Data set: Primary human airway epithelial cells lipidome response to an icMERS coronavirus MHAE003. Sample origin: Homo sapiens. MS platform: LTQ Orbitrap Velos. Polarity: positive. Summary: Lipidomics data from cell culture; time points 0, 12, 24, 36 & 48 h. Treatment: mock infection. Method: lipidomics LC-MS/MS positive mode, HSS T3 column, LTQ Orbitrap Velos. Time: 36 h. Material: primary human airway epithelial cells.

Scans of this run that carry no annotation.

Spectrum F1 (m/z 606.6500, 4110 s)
265.3082 7 / 284.3497 9 / 300.3654 60 / 300.9800 6 / 350.4059 14 / 352.4077 7 / 547.7141 5 / 548.7021 16 / 556.7916 8 / 564.7980 8 / 570.7172 6 / 587.9063 19 / 588.7819 100 / 589.7729 22

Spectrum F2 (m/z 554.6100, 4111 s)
535.8136 100 / 536.8043 10

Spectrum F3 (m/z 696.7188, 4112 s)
352.4178 10 / 372.4019 7 / 412.4462 7 / 426.4730 73 / 427.4146 12 / 440.5080 12 / 578.6802 7 / 579.7133 13 / 638.7927 7 / 661.8393 7 / 662.9349 6 / 677.7675 16 / 678.8055 100 / 679.7341 17

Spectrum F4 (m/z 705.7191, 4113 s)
184.0488 12 / 365.4050 5 / 550.8319 4 / 579.5625 4 / 645.8631 9 / 647.0618 5 / 647.9019 5 / 648.8022 4 / 649.7905 4 / 669.8671 12 / 677.9771 4 / 686.8507 22 / 687.8371 100 / 688.8364 25

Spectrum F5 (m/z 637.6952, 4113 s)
371.4298 4 / 577.6249 3 / 581.6054 14 / 590.8797 4 / 591.9017 5 / 595.8098 5 / 602.6014 7 / 607.7853 6 / 609.7822 3 / 618.8166 13 / 619.7640 100 / 620.7297 19

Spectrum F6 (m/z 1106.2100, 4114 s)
296.3305 4 / 552.6058 51 / 553.6089 100 / 554.6122 51

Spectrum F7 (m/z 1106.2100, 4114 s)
552.6997 51 / 553.7018 100 / 554.6735 54

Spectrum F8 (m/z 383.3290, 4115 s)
81.0972 8 / 135.0782 5 / 157.0774 18 / 163.1481 13 / 201.1836 4 / 213.0722 6 / 229.1515 6 / 247.2302 11 / 253.2678 7 / 257.3205 7 / 327.0476 8 / 364.3033 5 / 365.3819 100 / 366.3830 8

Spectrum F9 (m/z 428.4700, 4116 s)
338.3771 7 / 339.3808 32 / 340.3842 53 / 341.3941 6 / 342.3990 4 / 356.3875 3 / 357.3910 24 / 358.3941 40 / 384.4466 2 / 428.4724 100

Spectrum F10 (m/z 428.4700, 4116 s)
338.4093 10 / 339.4054 60 / 340.3976 100 / 341.3806 42 / 342.4190 3 / 356.4071 5 / 357.4075 33 / 358.3889 46

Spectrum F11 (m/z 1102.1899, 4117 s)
487.5232 5 / 515.5677 4 / 524.7778 9 / 550.7177 100 / 552.6946 83 / 578.6908 9 / 1084.2318 4

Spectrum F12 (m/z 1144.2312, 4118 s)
552.7212 33 / 557.5928 34 / 566.8075 57 / 567.6826 12 / 569.5804 15 / 578.8350 68 / 582.5996 21 / 583.5493 25 / 592.7739 100 / 891.8257 17 / 1083.5940 13 / 1100.2340 19 / 1108.3433 14 / 1126.2340 78

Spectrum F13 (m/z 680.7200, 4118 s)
357.4313 6 / 590.7646 5 / 593.8438 5 / 595.8777 8 / 596.8785 3 / 624.7532 16 / 625.6664 8 / 644.8952 6 / 645.8594 8 / 661.8905 45 / 662.8660 100 / 663.8363 25

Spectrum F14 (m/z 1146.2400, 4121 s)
388.3756 6 / 552.7701 44 / 561.5315 14 / 566.7631 10 / 579.7230 6 / 580.8381 9 / 585.6255 14 / 593.7854 7 / 594.8988 100 / 608.9203 7 / 1074.1416 11 / 1097.1188 6 / 1114.1274 55 / 1128.2855 9

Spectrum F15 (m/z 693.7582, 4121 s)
231.2265 21 / 273.2471 30 / 337.4173 13 / 424.5143 9 / 425.5056 9 / 592.8418 17 / 633.7431 12 / 634.8055 9 / 635.7991 8 / 637.7366 10 / 658.9138 11 / 674.8925 24 / 675.8553 100 / 676.8085 51

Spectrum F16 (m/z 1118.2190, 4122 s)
254.2836 4 / 282.3129 3 / 296.3299 22 / 300.3260 4 / 310.3477 3 / 352.3921 5 / 534.5986 6 / 548.6116 6 / 552.6055 100 / 566.6216 97

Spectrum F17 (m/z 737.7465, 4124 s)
480.5070 6 / 606.8305 25 / 611.6375 7 / 674.8618 12 / 677.9143 7 / 679.8367 9 / 681.6903 100 / 682.5022 6 / 684.8145 5 / 701.8687 17 / 702.7661 31 / 719.1112 16 / 719.8696 77 / 720.7887 25

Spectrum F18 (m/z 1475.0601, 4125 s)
575.6317 16 / 603.7676 13 / 853.5647 51 / 854.6519 31 / 855.5444 12 / 871.8143 60 / 872.7369 89 / 873.6738 17 / 881.7246 49 / 882.7054 40 / 883.5520 11 / 899.6763 100 / 900.7073 83 / 1192.0580 14

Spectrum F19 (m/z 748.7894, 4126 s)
184.0659 10 / 492.6971 4 / 553.7593 6 / 554.7229 14 / 607.7594 17 / 688.6996 7 / 690.8165 23 / 692.7861 6 / 705.6637 15 / 712.9696 7 / 713.8145 4 / 729.9761 10 / 730.8944 100 / 731.8243 30

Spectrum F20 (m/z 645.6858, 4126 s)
165.1305 6 / 393.4539 5 / 435.4990 6 / 477.5568 5 / 519.6923 6 / 561.6890 7 / 587.5494 16 / 589.7375 7 / 603.7703 9 / 609.7488 13 / 615.7490 4 / 626.8897 9 / 627.7754 100 / 628.8214 10

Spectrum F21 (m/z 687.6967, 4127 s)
264.3008 18 / 292.3454 34 / 310.3827 3 / 319.3047 10 / 628.7749 5 / 629.8704 6 / 630.7711 6 / 652.8098 3 / 658.8288 12 / 669.8387 18 / 670.8464 100 / 671.7856 5

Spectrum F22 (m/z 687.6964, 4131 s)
319.2861 18 / 505.5890 7 / 519.7003 6 / 547.7385 6 / 561.7358 7 / 585.6917 7 / 603.8100 7 / 613.7529 6 / 627.7189 22 / 629.6049 18 / 651.8659 12 / 668.8446 9 / 669.8308 100 / 670.8196 6

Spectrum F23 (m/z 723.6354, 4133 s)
578.7878 16 / 596.3895 12 / 599.6284 15 / 606.8232 29 / 625.6748 17 / 662.8817 40 / 663.8230 27 / 665.7375 21 / 667.8425 15 / 679.6929 12 / 681.6189 10 / 704.8368 66 / 705.8302 100 / 706.6820 34

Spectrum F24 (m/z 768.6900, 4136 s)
467.4815 13 / 468.4859 31 / 469.4999 27 / 494.5210 21 / 495.5069 38 / 496.5204 53 / 497.5092 55 / 521.5362 28 / 522.5328 82 / 523.5157 100 / 550.5667 39 / 551.5705 54 / 579.6042 12 / 751.8555 29

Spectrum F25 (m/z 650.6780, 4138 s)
267.3129 5 / 323.3939 100 / 478.6731 3 / 534.7298 4 / 590.7982 3 / 592.7459 5 / 631.9266 4 / 632.8117 88 / 633.7992 8

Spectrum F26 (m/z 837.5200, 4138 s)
340.0097 15 / 445.5410 56 / 463.5000 100 / 777.9268 6 / 778.7563 14 / 780.7854 15 / 781.7556 9 / 819.0028 6 / 819.9305 10 / 820.6052 12

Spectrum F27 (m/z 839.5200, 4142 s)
445.5472 37 / 446.4957 25 / 463.5039 89 / 464.4997 59 / 465.5217 100 / 629.6721 43 / 630.6874 27 / 762.6792 77 / 779.7441 24 / 780.8193 40 / 792.6650 100 / 820.9071 31 / 821.9415 57 / 822.6227 33

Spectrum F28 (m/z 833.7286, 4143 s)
184.0997 9 / 355.2458 12 / 577.6667 8 / 707.7876 11 / 709.7855 11 / 747.5215 10 / 760.0447 8 / 773.7384 23 / 774.8335 11 / 777.8969 28 / 798.9850 11 / 814.7347 7 / 815.9822 100 / 816.8486 38

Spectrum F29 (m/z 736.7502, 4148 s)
184.1185 8 / 285.2922 5 / 341.4063 5 / 355.3677 5 / 411.5001 5 / 673.8347 33 / 676.6390 5 / 678.8395 7 / 680.8442 5 / 700.9546 7 / 701.7542 34 / 718.0239 10 / 718.8934 100 / 719.8539 45

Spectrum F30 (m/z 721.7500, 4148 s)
184.0882 10 / 595.3865 23 / 622.8226 16 / 661.7615 13 / 662.8101 36 / 663.8177 48 / 664.7849 8 / 665.7742 8 / 679.6548 9 / 685.8510 12 / 686.7960 12 / 702.8394 49 / 703.8541 100 / 704.8044 44
